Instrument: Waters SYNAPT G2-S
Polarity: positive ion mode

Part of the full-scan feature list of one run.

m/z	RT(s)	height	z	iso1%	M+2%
733.589	859	4.4e2	-	-	-
703.575	859	4.4e2	1	61	-
977.839	859	3.4e2	-	-	-
607.375	859	3.2e2	-	-	-
703.527	859	2.7e2	-	-	-
719.574	859	2.4e2	-	-	-
295.202	859	2.3e2	-	-	-
603.540	859	2.2e2	-	-	-
731.606	859	2.2e2	-	-	-
232.807	859	2.2e2	-	-	-
712.632	859	2.0e2	-	-	-
509.334	859	1.8e2	-	-	-
717.532	860	4.3e2	-	-	-
214.102	860	3.4e2	-	-	-
126.060	860	3.3e2	-	-	-
455.345	860	3.1e2	-	-	-
787.617	860	2.9e2	-	-	-
1019.262	860	2.7e2	-	-	-
745.623	860	2.4e2	-	-	-
649.461	860	2.3e2	-	-	-
169.104	860	2.0e2	-	-	-
158.958	863	3.9e2	-	-	-
214.249	863	3.7e2	-	-	-
158.090	863	3.5e2	-	-	-
670.575	863	2.9e2	-	-	-
121.057	863	2.9e2	-	-	-
759.583	863	2.9e2	-	-	-
114.084	863	2.8e2	-	-	-
427.286	863	2.7e2	-	-	-
932.794	865	4.5e2	-	-	-
694.055	865	4.1e2	-	-	-
208.151	865	3.8e2	-	-	-
748.584	865	3.7e2	-	-	-
506.200	865	3.4e2	-	-	-
274.872	865	3.0e2	-	-	-
705.569	865	2.8e2	-	-	-
469.362	865	2.2e2	-	-	-
479.279	865	2.0e2	-	-	-
731.550	866	4.2e2	-	-	-
394.880	866	3.5e2	-	-	-
106.944	866	3.5e2	-	-	-
125.085	866	3.3e2	-	-	-
216.833	866	3.2e2	-	-	-
614.471	866	3.2e2	-	-	-
378.906	866	3.1e2	-	-	-
1021.269	866	3.1e2	-	-	-
247.165	866	3.1e2	-	-	-
593.361	866	2.6e2	-	-	-
1020.267	866	2.5e2	-	-	-
459.284	866	1.9e2	-	-	-
665.443	866	1.8e2	-	-	-
610.202	867	4.4e2	-	-	-
166.105	867	2.9e2	-	-	-
476.180	867	2.6e2	-	-	-
411.150	867	2.6e2	-	-	-
627.239	867	2.5e2	-	-	-
94.058	867	2.5e2	-	-	-
108.074	867	2.4e2	-	-	-
150.970	867	2.2e2	-	-	-
803.649	867	1.8e2	-	-	-
613.075	868	4.3e2	-	-	-
226.948	868	4.3e2	-	-	-
147.073	868	3.9e2	-	-	-
218.148	868	2.2e2	-	-	-
285.095	870	4.1e2	-	-	-
181.138	870	3.8e2	-	-	-
354.287	870	3.5e2	-	-	-
137.087	870	3.4e2	-	-	-
150.080	870	2.4e2	-	-	-
127.080	870	2.3e2	-	-	-
621.408	870	2.1e2	-	-	-
327.200	872	2.9e2	-	-	-
145.948	875	4.1e2	-	-	-
133.969	875	3.8e2	-	-	-
70.984	875	2.9e2	-	-	-
96.964	877	4.3e2	-	-	-
225.908	877	4.2e2	-	-	-
97.946	877	3.5e2	-	-	-
88.994	877	3.2e2	-	-	-
261.128	877	2.9e2	-	-	-
192.936	879	3.9e2	-	-	-
92.959	879	3.8e2	-	-	-
503.216	879	3.5e2	-	-	-
211.428	879	2.1e2	-	-	-
138.957	881	3.1e2	-	-	-
197.912	883	3.2e2	-	-	-
102.006	886	4.2e2	-	-	-
258.861	886	2.2e2	-	-	-
138.986	891	3.5e2	-	-	-
